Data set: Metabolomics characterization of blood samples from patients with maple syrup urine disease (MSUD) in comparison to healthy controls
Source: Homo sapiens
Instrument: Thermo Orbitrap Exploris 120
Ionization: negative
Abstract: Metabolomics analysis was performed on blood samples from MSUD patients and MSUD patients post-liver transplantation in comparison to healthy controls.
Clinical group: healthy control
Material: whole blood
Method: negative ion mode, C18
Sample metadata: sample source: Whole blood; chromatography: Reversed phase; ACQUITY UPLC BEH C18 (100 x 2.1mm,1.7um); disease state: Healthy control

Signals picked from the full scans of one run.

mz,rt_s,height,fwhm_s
160.0377,16,1.9e5,1
176.9501,16,1.6e5,14
114.9341,16,1.4e5,5
118.0159,17,7.5e4,7
160.9388,17,6.1e4,4
78.9189,18,7.6e5,5
141.0169,18,5.1e5,4
217.0031,18,4.3e5,16
117.9287,18,3.3e5,2
160.0377,18,2.1e5,4
75.0088,18,1.9e5,6
144.9235,18,1.2e5,7
178.9658,18,7.6e4,12
127.0013,18,2.2e5,2
114.9341,18,1.5e5,2
166.9937,18,1.2e5,7
115.9207,18,7.6e4,25
117.9287,20,3.1e5,2
160.0377,20,1.9e5,2
163.9526,20,1.3e5,10
160.9355,22,5.3e5,8
144.9235,22,1.4e5,5
166.9937,22,1.2e5,2
114.9341,22,1.5e5,1
141.0169,22,4.5e5,2
120.0316,22,4.1e5,8
117.9287,22,3.2e5,2
100.9336,22,3.0e5,11
93.0207,22,2.1e5,4
160.0377,22,2.0e5,2
175.9526,23,5.6e4,7
163.9526,24,1.2e5,3
194.9059,24,1.4e5,1
316.7792,24,1.3e5,1
321.8697,25,6.4e5,1
217.8539,25,5.7e5,2
381.8905,25,2.5e5,1
214.8594,25,2.4e5,2
587.8290,25,1.9e5,1
218.8519,25,1.5e5,2
96.0203,25,6.6e4,9
438.9142,25,6.5e5,1
419.9876,25,5.2e5,1
320.8718,25,4.6e5,2
202.9874,25,3.5e5,1
446.7920,25,3.2e5,1
114.9341,25,1.7e5,4
382.8882,25,1.7e5,2
586.8312,25,1.4e5,2
292.9118,25,1.1e5,1
174.9340,25,8.4e4,2
91.2198,25,8.4e4,1
328.8560,25,6.3e4,2
122.0234,25,5.9e4,2
380.8928,25,4.8e5,2
302.0519,25,4.4e5,2
326.9216,25,3.9e5,1
117.9287,25,3.8e5,4
586.0218,25,2.8e5,2
322.8673,25,1.8e5,1
178.8845,25,1.8e5,2
344.8723,25,1.4e5,1
143.9156,25,1.4e5,3
463.9418,25,1.2e5,1
394.9085,25,1.0e5,1
552.8932,25,8.9e4,2
293.9096,25,6.7e4,1
329.9305,25,6.3e4,1
226.9963,25,4.6e5,2
488.0449,25,2.1e5,1
156.9446,25,1.9e5,2
344.9184,25,1.8e5,2
270.9860,25,1.0e5,2
796.8707,25,1.0e5,2
506.0552,25,9.2e4,1
418.9551,25,6.0e4,2
568.8580,25,5.6e4,2
196.8948,26,7.6e5,3
459.0660,26,7.2e5,1
286.9340,26,5.2e5,2
352.9680,26,4.6e5,1
345.0028,26,4.2e5,3
246.9416,26,4.1e5,2
285.9107,26,3.7e5,2
687.9970,26,3.3e5,2
66.2382,26,2.9e5,2
334.9577,26,2.8e5,1
594.9895,26,2.7e5,2
422.0876,26,2.4e5,2
879.9198,26,2.0e5,2
374.9425,26,1.6e5,2
286.9150,26,1.3e5,1
288.9968,26,1.1e5,2
878.9213,26,9.5e4,2
418.0299,26,9.3e4,1
286.9093,26,9.2e4,2
121.0295,26,8.6e4,6
678.0387,26,8.5e4,2
222.9106,26,7.4e4,2
66.2376,26,7.0e4,2
289.0678,26,6.8e4,3
67.2167,26,5.9e4,2
331.0351,26,5.5e4,3
111.0088,26,6.8e5,2
308.9783,26,6.4e5,2
477.0764,26,5.4e5,2
115.0036,26,5.3e5,1
267.9002,26,4.2e5,2
78.9582,26,3.8e5,2
380.0154,26,2.4e5,2
359.0020,26,2.3e5,2
370.9787,26,2.0e5,1
368.9993,26,2.0e5,2
304.0788,26,1.9e5,2
697.0095,26,1.8e5,2
686.9991,26,1.8e5,2
148.9646,26,1.3e5,2
604.0259,26,1.3e5,2
241.0121,26,1.1e5,2
396.9944,26,8.7e4,2
211.9873,26,8.5e4,2
574.9375,26,7.0e4,2
248.8898,26,6.9e4,1
72.7710,26,6.6e4,1
447.9261,26,6.3e4,2
119.0238,26,5.6e4,8
68.2181,26,5.4e4,2
669.0266,26,5.3e4,2
275.0174,26,7.4e5,2
168.9907,26,5.7e5,1
176.9264,26,2.7e5,2
87.0086,26,1.9e5,1
133.0166,26,1.6e5,3
372.9848,26,1.5e5,2
211.0013,26,1.3e5,1
298.9303,26,1.2e5,1
678.9845,26,1.1e5,2
540.9766,26,9.6e4,2
280.9196,26,7.8e4,1
133.0100,26,6.6e4,2
393.0075,27,7.4e5,2
112.9372,27,6.0e5,1
640.0918,27,4.4e5,2
196.8854,27,3.3e5,2
350.9961,27,3.3e5,3
639.0940,27,3.3e5,2
631.0796,27,2.8e5,2
579.0267,27,2.7e5,2
307.9395,27,2.4e5,1
215.9367,27,2.2e5,2
696.0114,27,1.7e5,2
524.9821,27,1.5e5,2
209.0302,27,1.4e5,1
319.0075,27,1.3e5,1
472.9740,27,1.0e5,2
300.9967,27,9.0e4,1
72.7711,27,8.8e4,2
288.9873,27,8.4e4,1
170.9391,27,6.9e4,1
152.9863,27,6.8e4,2
68.0016,27,6.6e4,2
259.8395,27,6.5e4,1
532.9963,27,6.0e4,1
108.0316,27,5.5e4,4
434.9501,27,5.4e5,2
369.8939,27,5.0e5,1
232.9395,27,4.3e5,1
445.9683,27,4.0e5,2
98.9559,27,3.2e5,2
436.9562,27,3.1e5,2
71.0138,27,2.8e5,3
320.9593,27,2.6e5,2
247.0572,27,1.3e5,2
295.8936,27,1.3e5,2
160.0251,27,1.2e5,2
244.9395,27,1.1e5,2
210.0285,27,1.1e5,2
463.9535,27,1.1e5,2
533.9942,27,8.1e4,2
98.9643,27,6.4e4,1
479.9486,27,5.9e5,1
318.5118,27,4.2e5,2
444.9704,27,2.5e5,2
436.0338,27,1.6e5,1
161.0218,27,1.2e5,18
80.0016,27,1.0e5,9
579.1730,27,9.8e4,2
426.9978,27,7.7e4,1
446.9659,27,7.5e4,2
402.9948,27,6.0e4,2
129.0193,27,6.2e5,2
405.9482,27,5.0e5,2
287.9215,27,3.7e5,1
385.8712,27,3.6e5,1
517.9989,27,2.9e5,1
361.9219,27,2.7e5,2
422.0260,27,2.4e5,1
233.0779,27,1.8e5,2
147.9589,27,1.7e5,24
343.9477,27,1.7e5,1
